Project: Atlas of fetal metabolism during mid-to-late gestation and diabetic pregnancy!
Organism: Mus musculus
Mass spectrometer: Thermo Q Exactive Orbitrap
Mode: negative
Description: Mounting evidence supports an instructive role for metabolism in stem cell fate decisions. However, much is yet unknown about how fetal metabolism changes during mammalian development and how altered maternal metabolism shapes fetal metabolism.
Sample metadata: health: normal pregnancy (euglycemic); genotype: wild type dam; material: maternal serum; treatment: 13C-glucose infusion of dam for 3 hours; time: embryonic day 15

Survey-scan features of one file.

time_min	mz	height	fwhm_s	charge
9.82	144.9914	1.8e5	23	-
9.82	182.9879	1.6e5	79	-
9.82	123.0401	1.4e5	41	-
9.82	112.9594	8.8e4	427	-
9.82	71.0123	3.0e4	29	-
9.88	201.1343	1.3e5	19	-
9.88	183.0300	9.0e4	32	-
9.88	146.0231	5.9e4	387	-
9.88	107.0486	4.1e4	345	-
9.88	182.9286	3.8e4	13	-
9.88	185.0263	3.7e4	19	-
9.93	607.1300	3.3e5	51	-
9.93	168.9796	1.9e5	16	-
9.93	312.0072	7.9e4	19	-
9.93	100.9864	4.5e4	13	-
9.93	914.2109	3.5e4	19	-
9.93	182.9462	2.8e4	39	-
9.99	313.0032	3.2e5	23	-
9.99	501.1194	2.3e5	23	-
9.99	118.9970	1.9e5	29	-
9.99	369.0591	7.3e4	23	-
9.99	794.2594	5.3e4	19	-
9.99	212.0389	5.0e4	16	-
9.99	73.0280	4.4e4	390	-
9.99	705.1040	3.5e4	29	-
9.99	182.9982	3.5e4	22	-
10.04	897.2438	3.4e5	29	1
10.04	431.0145	2.5e5	26	-
10.04	257.9909	1.6e5	22	-
10.04	182.8987	1.2e5	48	-
10.04	358.9544	1.0e5	19	-
10.04	184.9507	3.9e4	26	-
10.10	96.9573	3.2e5	16	-
10.10	449.0249	1.7e5	29	-
10.10	175.0231	1.4e5	29	-
10.10	135.0193	9.1e4	48	-
10.10	919.2228	6.4e4	23	-
10.10	261.0011	5.1e4	22	-
10.10	995.2163	4.1e4	13	-
10.10	98.9723	2.1e4	48	-
